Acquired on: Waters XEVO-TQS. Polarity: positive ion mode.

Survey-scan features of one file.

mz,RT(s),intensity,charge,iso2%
69.899,23,1.6e6,-,-
117.035,25,2.6e6,-,-
194.651,25,2.0e6,-,-
111.335,25,1.9e6,-,-
157.829,25,1.6e6,-,-
117.099,28,3.1e6,-,-
125.809,28,2.7e6,-,-
293.009,28,1.9e6,-,-
402.949,28,1.4e6,-,-
147.583,30,2.1e6,-,-
132.917,30,1.8e6,-,-
132.085,30,1.6e6,-,-
234.994,30,1.6e6,-,-
69.835,30,1.4e6,-,-
176.528,32,1.9e6,-,-
221.163,32,1.9e6,-,-
221.355,32,1.9e6,-,-
179.218,32,1.8e6,-,-
111.399,32,1.7e6,-,-
222.507,32,1.7e6,-,-
75.022,34,2.8e6,-,-
143.036,34,2.2e6,-,-
174.031,34,2.1e6,-,-
141.050,34,2.1e6,-,-
126.769,34,1.9e6,-,-
162.056,34,1.9e6,-,-
128.242,34,1.8e6,-,-
119.084,34,1.6e6,-,-
75.150,36,3.3e6,-,-
133.045,36,2.2e6,-,-
125.937,36,2.1e6,-,-
126.065,36,2.0e6,-,-
143.356,36,1.8e6,-,-
161.799,36,1.5e6,-,-
225.261,36,1.5e6,-,-
219.049,36,1.5e6,-,-
116.971,38,3.0e6,-,-
116.843,38,2.6e6,-,-
132.213,38,2.3e6,-,-
75.214,38,2.2e6,-,-
